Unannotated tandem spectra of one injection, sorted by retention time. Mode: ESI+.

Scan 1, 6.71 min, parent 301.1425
Peak m/z  abundance
301.1401  100.0
245.0920  7.3
299.1562  7.1
246.7364  6.1
287.9297  5.9
166.1214  5.7
226.0761  5.7
285.1838  5.5
123.0805  5.4
194.0623  5.4

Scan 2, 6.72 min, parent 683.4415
Peak m/z  abundance
683.4352  100.0
394.2051  13.2
385.2339  11.9
389.2570  11.7
347.2653  9.7
227.1577  9.3
116.9950  8.6
346.2164  8.6
155.0657  8.4
263.1291  8.2

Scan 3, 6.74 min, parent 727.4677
Peak m/z  abundance
727.4581  100.0
361.2397  24.3
107.0832  22.7
389.2645  19.2
387.2487  17.3
385.2333  17.1
411.3275  14.9
335.0570  14.4
720.5932  14.4
454.1367  12.3

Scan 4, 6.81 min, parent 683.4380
Peak m/z  abundance
683.4348  100.0
257.1131  11.2
387.2406  11.2
363.2123  8.6
257.1514  8.4
199.0323  7.6
394.1852  7.5
320.2440  7.1
325.1349  6.8
353.1670  6.7

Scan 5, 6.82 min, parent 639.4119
Peak m/z  abundance
639.4067  100.0
337.2364  11.6
341.2055  7.6
553.2941  6.7
637.3385  6.6
297.2437  6.4
364.2089  6.4
489.3619  6.2
323.1533  5.9
189.0899  5.6

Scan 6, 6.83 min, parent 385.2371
Peak m/z  abundance
385.2351  100.0
383.2234  8.0
136.0903  7.8
282.8459  6.6
289.1243  6.0
121.1012  5.3
131.0895  5.3
347.1835  5.1
343.1457  4.8
318.2490  4.7

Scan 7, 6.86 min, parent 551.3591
Peak m/z  abundance
551.3556  100.0
511.2981  12.1
527.9813  7.7
331.1267  7.4
141.0547  7.0
202.0869  7.0
326.2015  7.0
171.0596  6.8
270.3117  6.8
509.3031  6.7

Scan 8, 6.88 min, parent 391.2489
Peak m/z  abundance
391.2462  100.0
229.0790  20.3
388.2515  13.0
245.1600  9.3
185.0560  9.2
149.0505  8.8
211.1380  8.8
144.0990  8.4
159.0438  8.2
335.1937  8.2

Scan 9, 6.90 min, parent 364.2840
Peak m/z  abundance
364.2820  100.0
324.2271  50.2
362.2373  49.8
345.2439  32.1
229.1658  30.0
262.1758  24.7
208.1307  23.9
185.0962  23.0
362.2986  22.2
194.1498  21.4

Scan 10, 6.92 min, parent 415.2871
Peak m/z  abundance
337.2337  100.0
338.2384  23.5
177.1244  14.1
161.1316  14.0
157.0997  12.3
396.2875  10.4
381.2806  9.7
134.0802  8.3
318.6967  8.1
398.2723  8.1

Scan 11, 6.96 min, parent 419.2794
Peak m/z  abundance
419.2759  100.0
337.2360  14.4
417.3036  7.8
229.0784  6.3
293.1373  6.3
217.2080  6.0
167.0589  5.8
247.0959  5.4
324.2337  5.3
361.2415  5.3

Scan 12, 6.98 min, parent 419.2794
Peak m/z  abundance
419.2762  100.0
337.2298  9.6
338.2358  8.7
383.3228  8.4
417.2240  8.4
359.1176  8.1
210.1614  7.5
417.2661  6.9
107.9644  6.7
260.1338  6.6

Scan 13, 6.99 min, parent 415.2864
Peak m/z  abundance
337.2341  100.0
207.0973  36.6
338.2363  12.8
412.2762  8.0
197.0483  6.7
234.1181  6.6
319.2219  6.1
187.1488  6.0
149.1427  5.9
243.2128  5.9

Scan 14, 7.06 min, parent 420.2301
Peak m/z  abundance
420.2292  100.0
384.2502  14.4
385.2518  3.9
386.2590  2.3
207.1406  2.3
418.3047  2.0
189.1250  1.9
403.2977  1.8
417.3020  1.7
399.2915  1.7

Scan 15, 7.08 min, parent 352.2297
Peak m/z  abundance
352.2273  100.0
213.1275  10.9
231.1388  8.7
211.1440  6.8
146.0937  6.5
174.0927  6.3
105.0684  6.2
266.1560  5.6
335.1921  5.4
185.1045  5.1

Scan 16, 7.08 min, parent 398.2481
Peak m/z  abundance
380.2343  100.0
206.1538  65.9
398.2466  22.7
171.1144  20.1
381.2408  19.5
382.2340  19.1
242.1289  18.1
189.1291  16.3
190.1305  14.8
383.2299  13.8

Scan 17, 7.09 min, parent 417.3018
Peak m/z  abundance
417.2975  100.0
384.2518  64.3
337.2353  46.2
341.2506  29.0
415.2862  27.2
283.2091  23.0
385.2509  22.8
399.2878  21.3
273.1906  18.8
235.1313  18.0

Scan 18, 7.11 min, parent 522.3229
Peak m/z  abundance
422.2358  100.0
340.1218  59.4
492.2456  57.4
388.2567  55.4
506.4147  55.4
462.4966  52.5
495.9131  52.5
148.1286  47.5
432.0184  47.5
519.3221  47.5

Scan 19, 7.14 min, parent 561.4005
Peak m/z  abundance
561.3961  100.0
135.0845  13.2
538.5659  11.7
559.3273  11.1
214.9435  10.5
365.2046  10.3
288.9232  9.9
217.1148  9.3
355.2249  8.3
179.0938  8.1

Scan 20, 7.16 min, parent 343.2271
Peak m/z  abundance
343.2253  100.0
195.1372  15.1
155.1046  9.1
341.2611  7.4
241.1827  7.3
201.1487  6.7
259.1996  5.7
133.0703  5.3
177.1300  4.8
317.2627  4.6

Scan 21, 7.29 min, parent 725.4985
Peak m/z  abundance
385.2315  100.0
386.2337  43.8
389.2645  37.0
257.1112  29.8
363.2466  27.5
387.2474  26.6
368.2270  25.7
345.2399  23.8
285.1436  16.6
401.2317  16.2

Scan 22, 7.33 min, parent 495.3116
Peak m/z  abundance
495.3081  100.0
437.2698  19.3
438.2699  8.4
481.2962  5.1
226.9572  3.7
457.3238  3.5
335.1957  3.2
493.2849  3.2
223.1559  3.1
262.0611  3.0

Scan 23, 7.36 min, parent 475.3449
Peak m/z  abundance
475.3389  100.0
459.3036  20.5
457.3303  19.9
473.3469  19.9
119.0872  18.3
379.2570  17.7
441.3322  17.3
109.1029  16.5
225.1584  16.3
203.1778  15.6

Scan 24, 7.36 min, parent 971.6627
Peak m/z  abundance
437.2662  100.0
497.3241  58.4
971.6581  55.1
438.2676  33.7
499.3224  29.0
496.3071  24.3
498.3320  22.8
495.3129  18.1
516.3333  14.8
515.3279  14.2

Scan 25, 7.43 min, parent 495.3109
Peak m/z  abundance
495.3076  100.0
493.3029  10.4
425.3022  7.4
174.0323  7.1
450.2774  7.1
313.1429  6.8
453.2852  6.7
481.2599  6.4
247.0212  6.3
475.2230  6.2

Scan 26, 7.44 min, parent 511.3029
Peak m/z  abundance
511.3061  100.0
327.1563  18.8
424.2612  13.8
468.1346  11.9
353.1721  10.5
479.2762  10.1
509.2931  9.8
448.2651  9.5
363.2513  9.0
456.2419  8.8

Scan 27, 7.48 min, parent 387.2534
Peak m/z  abundance
387.2516  100.0
385.2368  17.2
339.1612  3.3
233.1239  2.9
179.0662  2.7
350.7046  2.5
223.1589  2.4
366.2174  2.3
122.0670  2.3
196.1362  2.1

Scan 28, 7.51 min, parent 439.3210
Peak m/z  abundance
439.3150  100.0
437.2545  11.7
134.1010  10.9
66.9838  10.7
279.2127  10.5
255.1353  10.0
292.2042  9.8
145.1019  9.6
234.9203  9.4
312.2454  9.4

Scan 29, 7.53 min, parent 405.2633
Peak m/z  abundance
405.2620  100.0
387.2505  13.2
277.1774  6.3
276.1910  5.2
231.1375  4.9
317.2215  4.7
403.2813  4.5
365.3037  4.4
387.3014  4.4
386.2961  4.1

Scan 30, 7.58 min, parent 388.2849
Peak m/z  abundance
388.2805  100.0
370.2669  12.7
288.1939  10.9
224.0010  8.3
161.1391  8.0
386.2356  8.0
365.2351  7.3
203.1096  7.2
346.2182  7.2
292.1189  6.8

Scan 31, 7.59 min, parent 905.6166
Peak m/z  abundance
417.2979  100.0
418.2967  40.5
419.3026  18.9
388.2754  13.9
415.2726  11.7
226.9539  10.4
447.2708  9.0
305.3622  8.8
321.2385  8.5
546.1212  8.5

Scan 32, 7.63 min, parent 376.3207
Peak m/z  abundance
376.3172  100.0
331.2630  11.7
373.3092  9.4
374.2099  8.7
374.3082  8.3
337.2322  7.0
161.1342  6.8
287.2549  6.5
127.0199  6.3
371.9798  6.3

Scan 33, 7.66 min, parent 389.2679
Peak m/z  abundance
389.2632  100.0
387.2516  48.3
262.1807  14.8
260.1710  14.2
203.1494  11.8
301.1756  11.8
191.1647  11.5
173.1302  10.7
213.1674  10.7
232.7441  9.9

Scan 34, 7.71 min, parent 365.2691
Peak m/z  abundance
365.2654  100.0
263.1611  34.4
347.2538  20.2
149.0942  17.9
235.1302  13.1
237.1454  10.6
363.2440  9.7
264.1624  8.6
177.1255  8.2
207.1395  7.9

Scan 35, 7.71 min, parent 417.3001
Peak m/z  abundance
417.2966  100.0
415.2841  25.3
347.2530  22.5
173.1277  8.1
319.1020  5.6
97.0644  5.4
187.1492  5.4
280.1013  5.3
352.3166  5.3
281.1416  5.2

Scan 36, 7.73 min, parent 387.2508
Peak m/z  abundance
387.2496  100.0
285.1437  30.9
369.2382  28.9
273.1424  28.1
261.1444  19.3
385.2293  17.6
245.1112  14.6
343.2229  13.2
385.3166  11.2
259.1240  7.1

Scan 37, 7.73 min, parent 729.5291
Peak m/z  abundance
387.2457  100.0
389.2607  28.0
388.2507  20.9
245.1105  17.1
285.1412  15.1
417.2940  12.8
257.1163  11.9
371.2525  11.6
410.1901  10.2
273.1370  9.8

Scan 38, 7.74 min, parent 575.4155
Peak m/z  abundance
575.4131  100.0
195.1172  10.2
211.1728  9.7
237.1522  8.7
181.0167  8.3
227.1606  8.1
531.2471  8.1
572.2352  8.1
203.1493  8.0
220.9404  8.0

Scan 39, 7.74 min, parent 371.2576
Peak m/z  abundance
371.2534  100.0
369.2379  83.3
347.2243  10.2
249.1400  9.2
237.1492  8.5
355.1537  7.7
300.1435  7.5
292.1945  7.2
240.0975  6.9
250.1526  6.7

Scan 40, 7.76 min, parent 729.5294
Peak m/z  abundance
387.2473  100.0
388.2473  21.4
369.2358  14.5
371.2544  13.4
389.2636  9.9
245.1135  9.0
727.4436  8.1
365.2632  7.3
391.2868  6.1
261.1467  5.9

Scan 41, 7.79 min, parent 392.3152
Peak m/z  abundance
392.3121  100.0
221.1759  40.9
250.1764  30.7
390.2723  29.3
222.1820  18.3
290.2035  13.3
374.2984  11.3
390.3253  11.1
236.1581  10.0
264.1954  10.0

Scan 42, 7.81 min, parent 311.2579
Peak m/z  abundance
311.2568  100.0
273.2546  43.8
291.2689  31.2
109.1010  15.6
221.1869  14.0
161.1357  12.7
225.1855  12.5
139.1126  11.6
127.1524  9.6
181.1563  9.2

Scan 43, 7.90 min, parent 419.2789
Peak m/z  abundance
419.2772  100.0
417.2892  15.0
416.2834  8.9
323.2498  7.1
275.1174  6.5
371.2484  4.7
385.3019  4.5
401.2720  4.4
330.2405  4.3
324.2603  4.1

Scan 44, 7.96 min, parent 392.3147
Peak m/z  abundance
262.1773  100.0
303.1828  59.3
375.2474  48.3
199.1440  42.6
263.2042  42.6
285.1807  38.8
221.1752  37.3
290.2036  35.9
261.1629  34.0
193.1622  33.5

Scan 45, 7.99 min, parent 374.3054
Peak m/z  abundance
374.3016  100.0
372.2562  24.6
273.1772  13.8
331.2611  10.3
371.2556  9.2
359.2638  8.7
275.8141  6.5
225.0478  6.4
248.1327  6.4
329.1885  6.1

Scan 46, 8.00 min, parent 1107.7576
Peak m/z  abundance
565.3696  100.0
566.3726  30.9
375.2851  29.5
463.2655  17.3
567.3725  15.5
376.2892  14.7
273.1792  10.5
357.2686  9.9
373.2711  9.4
464.2705  8.9

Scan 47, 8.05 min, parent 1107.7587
Peak m/z  abundance
565.3722  100.0
566.3740  48.4
237.0707  18.2
403.3464  9.2
531.3755  9.0
151.0373  8.2
161.0634  7.3
565.4794  7.0
1012.8793  6.9
404.2623  6.8

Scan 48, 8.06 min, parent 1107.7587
Peak m/z  abundance
565.3686  100.0
566.3711  18.9
237.0726  17.1
151.0401  12.4
567.3737  10.9
177.0544  7.8
412.8675  7.8
226.9570  6.2
560.4236  6.0
922.0394  6.0

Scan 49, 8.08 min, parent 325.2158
Peak m/z  abundance
325.2130  100.0
323.2526  62.3
323.2178  25.0
305.2774  17.1
307.2606  15.7
286.3089  14.7
323.2890  14.3
159.1219  12.2
197.1075  11.4
320.1447  11.4

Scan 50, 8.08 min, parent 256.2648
Peak m/z  abundance
256.2633  100.0
95.0864  6.7
224.0608  6.3
230.1554  6.3
189.1586  5.4
240.1873  5.4
221.1951  5.3
100.0719  5.0
209.0900  5.0
102.0889  4.8

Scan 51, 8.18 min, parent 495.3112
Peak m/z  abundance
495.3076  100.0
493.2929  30.6
453.2946  14.8
415.2899  8.3
454.3063  7.9
226.9506  6.3
413.2693  4.6
228.9645  4.6
216.9270  4.4
393.2935  4.2

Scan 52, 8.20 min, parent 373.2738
Peak m/z  abundance
373.2715  100.0
371.2559  14.5
311.1909  1.1
371.1590  0.8
253.1712  0.7
233.1968  0.7
356.2688  0.7
263.1997  0.7
329.9980  0.7
128.0702  0.7

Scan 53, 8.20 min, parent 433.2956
Peak m/z  abundance
433.2924  100.0
431.3138  17.2
347.2185  13.3
221.0808  5.4
431.2661  5.2
191.1780  5.1
395.2974  5.0
353.2586  4.8
189.0928  4.7
306.2987  4.4

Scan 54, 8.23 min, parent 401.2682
Peak m/z  abundance
401.2634  100.0
399.3228  17.1
135.1134  10.0
365.3181  9.8
187.1424  8.3
161.1327  8.1
162.1350  7.3
227.1756  5.9
91.0562  5.2
358.9558  5.2

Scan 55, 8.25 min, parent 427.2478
Peak m/z  abundance
427.2460  100.0
159.1168  12.6
226.9586  11.6
300.1541  7.7
129.0693  7.5
339.2307  6.6
342.8437  6.6
315.2667  6.2
411.2875  6.2
223.0073  6.0

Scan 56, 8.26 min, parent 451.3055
Peak m/z  abundance
451.3017  100.0
179.0670  61.1
347.2579  13.5
181.0704  11.4
449.2784  10.5
180.0688  9.2
97.0997  8.9
329.2501  7.4
338.2563  7.1
355.2065  7.0

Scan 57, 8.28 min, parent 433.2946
Peak m/z  abundance
433.2911  100.0
251.1611  9.0
415.2841  9.0
336.2973  7.1
426.2797  6.7
304.2208  6.6
249.2000  6.5
179.1393  5.4
245.9557  5.4
172.1183  5.3

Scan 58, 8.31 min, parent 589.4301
Peak m/z  abundance
589.4266  100.0
467.2347  10.1
489.1689  10.1
548.2682  9.9
140.0686  9.6
161.0534  9.6
587.3171  9.4
272.1478  9.2
280.9082  9.2
367.1247  9.2

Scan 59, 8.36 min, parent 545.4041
Peak m/z  abundance
545.4017  100.0
385.2978  9.1
300.2126  8.6
281.1916  8.3
142.0802  7.8
173.1302  7.6
291.0859  7.5
511.3347  7.1
257.1963  7.0
284.3040  7.0

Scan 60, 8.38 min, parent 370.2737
Peak m/z  abundance
370.2706  100.0
355.2745  5.7
347.9746  4.9
290.1635  4.5
219.9922  4.3
365.4109  4.2
368.1820  4.2
267.1411  4.1
281.1865  4.0
324.2175  4.0

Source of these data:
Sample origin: Cyanobacteria
MS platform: maXis
Preparation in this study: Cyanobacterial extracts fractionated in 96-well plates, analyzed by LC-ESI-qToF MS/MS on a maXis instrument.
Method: LC-ESI-qToF MS/MS, maXis
Dataset: Cyanobacteria
